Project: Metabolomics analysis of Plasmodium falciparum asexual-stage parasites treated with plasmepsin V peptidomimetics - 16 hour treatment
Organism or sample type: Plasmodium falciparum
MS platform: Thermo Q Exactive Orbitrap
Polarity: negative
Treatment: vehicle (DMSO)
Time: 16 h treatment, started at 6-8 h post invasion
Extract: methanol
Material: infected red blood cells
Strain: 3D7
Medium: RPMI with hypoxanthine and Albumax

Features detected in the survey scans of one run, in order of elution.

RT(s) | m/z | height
1636 | 408.830 | 5.0e4
1637 | 338.861 | 1.4e5
1638 | 255.901 | 2.9e5
1638 | 391.843 | 8.4e4
1638 | 428.827 | 6.1e4
1639 | 358.857 | 1.0e5
1639 | 441.817 | 5.2e4
1640 | 308.883 | 2.4e5
1640 | 306.897 | 1.4e5
1640 | 411.839 | 8.4e4
1641 | 341.869 | 2.1e5
1641 | 447.834 | 9.2e4
1641 | 497.807 | 7.0e4
1641 | 464.821 | 6.2e4
1641 | 453.829 | 5.4e4
1642 | 344.878 | 2.6e5
1642 | 311.892 | 2.0e5
1642 | 500.815 | 1.9e5
1642 | 361.865 | 1.8e5
1642 | 434.844 | 1.7e5
1642 | 364.874 | 1.5e5
1642 | 258.909 | 1.3e5
1642 | 414.847 | 1.3e5
1642 | 397.860 | 1.2e5
1642 | 417.856 | 9.6e4
1642 | 467.830 | 8.6e4
1642 | 450.843 | 7.8e4
1642 | 368.872 | 5.8e4
1642 | 550.789 | 5.5e4
1643 | 606.780 | 6.9e4
1644 | 238.913 | 1.4e5
1647 | 294.179 | 1.5e5
1650 | 224.916 | 7.9e4
1650 | 278.148 | 7.0e4
1650 | 172.958 | 5.0e4
1652 | 135.945 | 4.7e4
1653 | 370.873 | 6.0e4
1653 | 225.203 | 5.4e4
1653 | 289.160 | 5.0e4
1654 | 236.106 | 4.7e4
1657 | 930.691 | 9.4e4
1657 | 364.874 | 8.0e4
1657 | 436.845 | 6.2e4
1657 | 264.908 | 5.3e4
1657 | 373.884 | 5.1e4
1658 | 367.882 | 2.5e5
1658 | 401.871 | 8.4e4
1658 | 450.842 | 5.2e4
1659 | 112.986 | 1.9e5
1659 | 824.727 | 1.8e5
1659 | 96.970 | 1.7e5
1659 | 440.887 | 7.9e4
1659 | 170.997 | 6.6e4
1659 | 180.926 | 5.7e4
1659 | 568.833 | 5.2e4
1659 | 491.309 | 4.7e4
1659 | 612.798 | 2.8e5
1659 | 171.139 | 1.9e5
1659 | 546.823 | 1.7e5
1659 | 199.007 | 1.0e5
1659 | 257.176 | 1.0e5
1659 | 312.011 | 6.0e4
1660 | 185.155 | 1.1e5
1660 | 718.761 | 1.1e5
1660 | 590.815 | 5.9e4
1660 | 255.196 | 5.2e4
1660 | 714.478 | 5.2e4
1661 | 652.790 | 8.2e4
1661 | 158.944 | 7.3e4
1661 | 215.165 | 6.4e4
1661 | 183.139 | 6.1e4
1661 | 154.087 | 5.4e4
1661 | 290.029 | 5.2e4
1662 | 115.076 | 9.1e4
1662 | 95.980 | 5.8e4
1662 | 494.868 | 5.4e4
1662 | 168.005 | 5.1e4
1662 | 242.082 | 4.9e4
1662 | 305.087 | 4.7e4
1663 | 531.255 | 2.3e5
1663 | 150.998 | 6.4e4
1663 | 115.040 | 5.6e4
1664 | 107.987 | 7.5e4
1664 | 103.015 | 6.3e4
1665 | 533.253 | 2.2e5
1666 | 235.121 | 1.6e5
1666 | 271.228 | 8.1e4
1666 | 532.257 | 8.0e4
1667 | 91.022 | 1.8e5
1667 | 292.191 | 9.3e4
1667 | 284.268 | 9.2e4
1667 | 160.077 | 8.3e4
1667 | 189.943 | 7.2e4
1668 | 220.147 | 1.4e5
1668 | 225.130 | 1.1e5
1668 | 206.155 | 1.1e5
1668 | 262.141 | 7.0e4
1668 | 241.072 | 4.7e4
1669 | 263.134 | 1.4e5
1669 | 250.037 | 1.0e5
1669 | 246.150 | 9.5e4
1670 | 211.135 | 8.6e4
1670 | 314.270 | 8.1e4
1670 | 168.050 | 7.3e4
1670 | 251.165 | 7.2e4
1671 | 569.265 | 2.3e5
1671 | 490.874 | 1.8e5
1671 | 145.123 | 1.7e5
1671 | 129.092 | 8.5e4
1671 | 129.056 | 8.3e4
1671 | 94.993 | 8.2e4
1671 | 306.077 | 8.0e4
1671 | 580.281 | 7.2e4
1672 | 138.020 | 2.3e5
1672 | 207.150 | 2.0e5
1672 | 169.098 | 1.3e5
1672 | 492.871 | 1.2e5
1672 | 269.212 | 9.9e4
1672 | 152.035 | 9.6e4
1672 | 126.905 | 5.0e4
1672 | 237.124 | 2.6e5
1672 | 137.941 | 1.1e5
1672 | 488.877 | 1.1e5
1672 | 453.300 | 9.6e4
1672 | 356.904 | 9.1e4
1672 | 188.931 | 5.0e4
1672 | 157.087 | 4.8e4
1673 | 206.047 | 1.6e5
1673 | 286.177 | 9.5e4
1673 | 112.833 | 8.8e4
1673 | 513.204 | 7.5e4
1673 | 228.957 | 7.5e4
1674 | 225.138 | 2.5e5
1674 | 495.324 | 1.9e5
1674 | 221.155 | 1.8e5
1674 | 229.171 | 1.6e5
1674 | 287.161 | 1.5e5
1674 | 183.012 | 1.4e5
1674 | 236.174 | 5.6e4
1675 | 381.203 | 2.7e5
1675 | 213.161 | 1.3e5
1675 | 133.066 | 1.2e5
1675 | 155.083 | 9.0e4
1675 | 281.249 | 9.0e4
1675 | 130.087 | 8.6e4
1675 | 154.087 | 8.1e4
1676 | 791.538 | 1.9e5
1677 | 778.525 | 1.8e5
1677 | 283.228 | 1.0e5
1677 | 230.155 | 8.7e4
1677 | 211.145 | 5.5e4
1678 | 250.145 | 3.0e5
1678 | 513.409 | 1.8e5
1678 | 392.289 | 1.7e5
1678 | 313.164 | 1.5e5
1678 | 122.963 | 5.5e4
1678 | 229.935 | 5.0e4
1679 | 212.075 | 2.7e5
1679 | 784.467 | 1.5e5
1679 | 451.415 | 1.3e5
1679 | 663.257 | 1.2e5
1680 | 199.170 | 2.8e5
1680 | 225.179 | 1.8e5
1680 | 641.277 | 1.8e5
1680 | 198.059 | 1.4e5
1680 | 239.067 | 1.4e5
1680 | 233.155 | 1.3e5
1681 | 451.278 | 2.6e5
1681 | 134.047 | 1.8e5
1681 | 269.248 | 1.5e5
1681 | 215.165 | 1.1e5
1682 | 619.295 | 2.1e5
1682 | 597.312 | 1.7e5
1682 | 701.486 | 1.5e5
1682 | 570.268 | 1.3e5
1682 | 382.206 | 5.6e4
1683 | 845.465 | 2.6e5
1683 | 475.317 | 1.7e5
1683 | 125.900 | 1.5e5
1683 | 253.217 | 1.2e5
1683 | 473.276 | 6.3e4
1683 | 225.124 | 2.3e5
1683 | 451.225 | 2.3e5
1683 | 713.475 | 2.3e5
1683 | 451.451 | 1.8e5
1683 | 517.275 | 1.8e5
1683 | 137.024 | 1.3e5
1683 | 482.830 | 5.8e4
1684 | 338.245 | 1.8e5
1684 | 867.445 | 1.1e5
1684 | 229.181 | 6.0e4
1685 | 579.277 | 2.5e5
1685 | 241.072 | 1.6e5
1685 | 100.982 | 6.8e4
1686 | 123.902 | 2.5e5
1686 | 309.174 | 1.8e5
1686 | 517.336 | 1.0e5
1686 | 285.243 | 5.7e4
1687 | 496.301 | 2.8e5
1687 | 451.395 | 2.6e5
1687 | 846.468 | 1.3e5
1687 | 623.240 | 1.1e5
1687 | 717.485 | 6.1e4
1687 | 287.223 | 5.6e4
1687 | 129.056 | 5.2e4
1688 | 965.669 | 2.5e5
1688 | 241.217 | 2.3e5
1688 | 482.330 | 1.8e5
1688 | 601.257 | 1.6e5
1688 | 271.228 | 1.1e5
1688 | 327.254 | 1.0e5
1688 | 277.182 | 4.9e4
1688 | 989.672 | 4.9e4
1689 | 764.510 | 2.8e5
1689 | 454.338 | 2.8e5
1689 | 265.148 | 2.1e5
1689 | 823.481 | 1.7e5
1689 | 297.243 | 1.2e5
1689 | 267.233 | 7.4e4
1689 | 194.082 | 6.8e4
1689 | 473.276 | 6.7e4
1689 | 269.212 | 5.7e4
1689 | 207.012 | 5.7e4
1690 | 340.204 | 2.5e5
1690 | 232.044 | 2.2e5
1690 | 903.667 | 2.0e5
1690 | 749.491 | 1.9e5
1690 | 721.464 | 1.9e5
1690 | 327.180 | 1.4e5
1690 | 257.212 | 1.2e5
1690 | 714.478 | 1.1e5
1690 | 725.260 | 1.1e5
1690 | 632.175 | 6.1e4
1690 | 128.333 | 5.8e4
1690 | 219.175 | 5.6e4
1691 | 451.263 | 2.9e5
1691 | 513.831 | 1.5e5
1691 | 353.200 | 1.3e5
1691 | 715.475 | 1.1e5
1691 | 452.366 | 6.9e4
1691 | 225.115 | 6.7e4
1692 | 225.191 | 9.6e4
1693 | 256.236 | 1.4e5
1693 | 512.346 | 1.1e5
1694 | 868.448 | 6.0e4
1694 | 805.445 | 1.7e5
1695 | 451.278 | 2.4e5
1695 | 482.331 | 1.6e5
1695 | 225.142 | 1.2e5
1696 | 451.432 | 1.9e5
1696 | 225.116 | 1.9e5
1696 | 225.198 | 1.7e5
1696 | 225.131 | 6.1e4
1697 | 889.426 | 9.1e4
1697 | 1035.408 | 8.8e4
1697 | 620.298 | 5.2e4
1699 | 135.945 | 2.7e5
1699 | 137.941 | 1.1e5
1699 | 163.113 | 6.9e4
1699 | 199.007 | 6.8e4
1700 | 656.640 | 6.5e4
1700 | 581.174 | 6.2e4
1700 | 214.189 | 6.0e4
1701 | 806.449 | 9.2e4
1701 | 517.334 | 6.1e4
1702 | 170.028 | 1.1e5
1702 | 143.071 | 6.3e4
1704 | 248.973 | 1.0e5
1704 | 118.041 | 7.9e4
1704 | 167.058 | 6.6e4
1705 | 656.139 | 7.6e4
1706 | 793.106 | 5.9e4
1707 | 206.047 | 1.0e5
1707 | 96.988 | 7.3e4
1707 | 740.121 | 5.5e4
1707 | 103.015 | 4.9e4
1707 | 290.029 | 4.7e4
1708 | 652.789 | 1.0e5
1708 | 207.125 | 5.3e4
1710 | 229.109 | 2.2e5
1710 | 312.011 | 6.9e4
1710 | 295.406 | 6.4e4
1710 | 377.983 | 5.2e4
1711 | 129.092 | 4.8e4
1712 | 250.037 | 7.6e4
1712 | 643.798 | 5.0e4
1713 | 526.837 | 8.1e4
1714 | 276.110 | 1.0e5
1714 | 214.118 | 7.6e4
1714 | 120.046 | 7.1e4
1715 | 163.051 | 8.3e4
1716 | 165.031 | 8.9e4
1716 | 96.988 | 7.5e4
1717 | 754.085 | 5.6e4
1719 | 610.825 | 5.9e4
1723 | 168.050 | 5.1e4
1725 | 216.994 | 7.6e4
1726 | 758.763 | 6.1e4
1726 | 218.991 | 5.4e4
1726 | 557.842 | 4.9e4
1728 | 146.025 | 7.1e4
1730 | 91.022 | 6.3e4
1730 | 348.022 | 5.8e4
1738 | 96.988 | 8.1e4
1738 | 747.790 | 4.9e4
1742 | 633.299 | 4.7e4
1744 | 150.002 | 2.2e5
1744 | 1003.672 | 5.0e4
1746 | 694.809 | 6.1e4
1747 | 736.799 | 7.5e4
1749 | 137.036 | 7.9e4
1751 | 739.261 | 4.8e4
1752 | 875.688 | 5.5e4
1754 | 91.022 | 6.3e4
1756 | 663.807 | 5.7e4
1756 | 144.111 | 5.0e4
1757 | 732.094 | 5.7e4
1759 | 408.855 | 4.9e4
1761 | 822.753 | 5.1e4
1762 | 630.834 | 5.8e4
1764 | 666.781 | 5.4e4
1764 | 866.720 | 4.7e4
1768 | 196.019 | 7.1e4
1768 | 146.980 | 5.4e4
1770 | 373.885 | 4.8e4
1771 | 792.244 | 5.7e4
1772 | 758.765 | 7.0e4
1773 | 705.799 | 5.9e4
1776 | 149.018 | 7.0e4
1776 | 855.729 | 5.5e4
1779 | 420.877 | 6.4e4
1782 | 557.842 | 7.7e4
1786 | 144.111 | 5.4e4
1788 | 716.790 | 6.2e4
1789 | 599.833 | 6.1e4
1790 | 694.809 | 6.2e4
1792 | 1116.639 | 5.2e4
1794 | 1142.617 | 5.4e4
1796 | 652.788 | 9.9e4
1799 | 641.825 | 5.0e4
1799 | 725.808 | 4.8e4
1805 | 96.988 | 9.5e4
1806 | 811.763 | 5.2e4
1807 | 488.309 | 5.2e4
1807 | 739.262 | 4.8e4
1809 | 747.789 | 8.0e4
1810 | 838.059 | 7.0e4
1810 | 560.317 | 5.7e4
1815 | 652.788 | 1.0e5
1816 | 485.853 | 5.7e4
1816 | 873.381 | 5.5e4
1817 | 580.814 | 5.2e4
1821 | 845.226 | 5.5e4
1822 | 800.773 | 4.9e4
1824 | 557.843 | 8.6e4
1826 | 966.012 | 6.1e4
1826 | 312.011 | 4.9e4
1827 | 855.727 | 8.7e4
1829 | 822.756 | 4.8e4
1829 | 325.904 | 4.8e4
1830 | 221.155 | 5.6e4
1830 | 227.167 | 5.1e4
1831 | 758.770 | 6.6e4
1832 | 641.825 | 5.3e4
1833 | 96.988 | 1.1e5
1836 | 212.075 | 5.3e4
1837 | 508.836 | 5.5e4
1838 | 966.014 | 5.0e4
1840 | 822.752 | 6.1e4
1842 | 860.049 | 5.9e4
1842 | 702.794 | 5.2e4
1843 | 101.989 | 6.7e4
1844 | 758.776 | 8.8e4
1844 | 811.764 | 5.6e4
1846 | 944.022 | 5.6e4
1846 | 167.961 | 4.8e4
1848 | 754.085 | 1.1e5
1849 | 853.756 | 5.1e4
1849 | 1015.676 | 4.9e4
1849 | 1056.652 | 4.8e4
1850 | 504.860 | 6.8e4
1850 | 325.904 | 5.0e4
1851 | 992.689 | 5.0e4
1852 | 297.153 | 5.9e4
1853 | 813.736 | 5.9e4
1853 | 655.291 | 5.0e4
1855 | 800.773 | 6.8e4
1855 | 207.139 | 5.4e4
1856 | 672.825 | 4.9e4
1857 | 860.050 | 9.9e4
1860 | 710.121 | 5.2e4
1861 | 716.790 | 8.0e4
1861 | 144.111 | 5.7e4
1862 | 822.754 | 6.0e4
1862 | 789.784 | 5.1e4
1863 | 931.191 | 5.2e4
1868 | 504.860 | 5.0e4
1868 | 798.799 | 5.0e4
1870 | 727.781 | 6.2e4
1871 | 121.030 | 5.1e4
